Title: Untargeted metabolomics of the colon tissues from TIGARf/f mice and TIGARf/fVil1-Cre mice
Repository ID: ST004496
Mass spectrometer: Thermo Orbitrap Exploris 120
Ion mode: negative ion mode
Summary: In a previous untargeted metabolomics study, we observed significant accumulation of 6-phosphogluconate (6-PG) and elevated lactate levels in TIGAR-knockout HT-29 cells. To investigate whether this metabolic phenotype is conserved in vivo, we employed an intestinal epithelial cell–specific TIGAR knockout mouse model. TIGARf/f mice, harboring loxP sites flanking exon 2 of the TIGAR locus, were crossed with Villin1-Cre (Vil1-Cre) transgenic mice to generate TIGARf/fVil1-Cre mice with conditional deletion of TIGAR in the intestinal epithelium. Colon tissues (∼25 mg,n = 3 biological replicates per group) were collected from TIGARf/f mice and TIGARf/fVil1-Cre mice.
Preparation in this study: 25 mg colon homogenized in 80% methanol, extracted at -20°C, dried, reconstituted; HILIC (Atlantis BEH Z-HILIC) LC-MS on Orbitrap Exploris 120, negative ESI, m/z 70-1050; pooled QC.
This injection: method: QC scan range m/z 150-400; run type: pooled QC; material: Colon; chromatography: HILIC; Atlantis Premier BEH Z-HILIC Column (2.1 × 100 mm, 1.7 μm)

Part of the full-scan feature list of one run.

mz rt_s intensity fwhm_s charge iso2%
296.9012 226 4.9e3 5 - -
230.9235 226 4.4e3 4 - -
196.0727 226 4.3e3 5 - -
355.1417 226 3.8e3 27 - -
194.0823 226 3.7e3 7 - -
178.0510 226 6.1e3 5 - -
210.0770 226 3.2e3 16 - -
376.9054 227 1.6e4 6 - -
182.9213 227 8.5e3 5 - -
214.9494 227 7.9e3 8 - -
280.9270 227 6.5e3 5 - -
168.0313 227 5.7e3 29 - -
227.8565 227 5.4e3 6 - -
164.9381 227 5.0e3 5 - -
194.0902 227 4.9e3 14 - -
378.9036 227 4.2e3 6 - -
379.8800 227 3.9e3 7 - -
191.1078 227 3.3e3 28 - -
155.9470 227 2.4e4 15 1 -
156.9442 227 2.1e4 11 - -
174.0020 227 1.6e4 3 - -
180.9236 227 1.2e4 4 - -
197.9934 227 9.8e3 9 - -
151.0184 227 7.4e3 2 - -
170.9853 227 7.4e3 7 - -
257.9603 227 7.2e3 5 - -
270.9159 227 6.4e3 6 - -
182.0317 227 5.1e3 2 - -
388.1091 227 5.0e3 2 - -
258.9578 227 4.6e3 6 - -
159.9864 227 4.3e3 3 - -
236.9186 227 4.0e3 4 - -
293.8910 227 3.9e3 11 - -
228.0183 227 3.6e3 13 - -
262.9551 228 2.2e4 8 - -
233.9242 228 1.6e4 8 - -
174.9547 228 1.5e4 21 - -
216.0819 228 1.2e4 2 - -
334.9385 228 1.1e4 9 - -
234.9217 228 1.1e4 6 - -
171.9469 228 7.7e3 2 - -
198.9911 228 7.5e3 11 - -
338.1223 228 6.9e3 8 - -
254.9420 228 6.4e3 5 - -
376.9630 228 6.3e3 8 - -
270.9349 228 6.1e3 7 - -
390.8934 228 4.6e3 7 - -
310.9483 228 4.2e3 9 - -
250.9823 228 3.8e3 14 - -
262.9131 228 3.8e3 28 - -
360.9315 228 1.1e4 5 - -
241.9685 228 8.6e3 7 - -
298.9497 228 8.1e3 6 - -
363.9059 228 4.0e3 4 - -
173.9575 228 1.9e4 18 - -
181.0094 228 1.1e4 11 - -
292.9167 228 8.8e3 6 - -
268.9015 228 5.2e3 10 - -
213.0131 228 3.8e3 28 - -
374.0933 228 3.5e3 2 - -
161.9357 228 3.4e3 8 - -
281.9610 228 3.3e3 7 - -
154.0147 228 3.2e3 20 - -
292.8914 229 1.5e4 15 - -
360.9887 229 6.5e3 9 - -
299.9269 229 5.9e3 7 - -
295.2278 229 4.1e3 77 - -
294.0231 229 1.3e4 15 - -
264.0159 229 3.7e3 13 - -
344.9576 230 6.7e3 10 - -
394.9046 230 3.6e3 9 - -
206.1550 230 3.4e3 22 - -
289.0492 230 3.3e3 2 - -
246.9812 230 2.0e4 15 - -
212.1373 230 5.9e3 30 - -
196.0615 230 3.7e3 10 - -
370.8684 230 4.7e3 12 - -
216.0819 230 1.3e4 10 - -
291.0635 230 3.8e3 15 - -
195.0446 231 4.8e3 2 - -
384.9970 231 3.9e3 2 - -
347.9321 231 3.3e3 6 - -
187.0488 231 3.3e3 4 - -
168.9818 231 9.2e3 4 - -
235.9790 231 6.9e3 6 - -
342.9791 231 3.2e3 12 - -
328.9683 231 8.3e3 13 - -
163.0371 231 7.2e3 10 - -
230.9863 231 4.4e3 27 - -
265.9296 231 3.1e3 4 - -
374.9194 231 7.3e3 8 - -
254.9066 231 5.8e3 14 - -
228.0774 231 3.8e3 13 - -
208.9846 231 3.2e3 7 - -
249.9558 231 4.3e3 12 - -
247.0975 231 3.2e3 18 - -
294.8883 231 3.2e3 4 - -
155.0237 232 4.4e3 10 - -
276.9314 232 4.1e3 8 - -
173.0569 232 3.8e3 3 - -
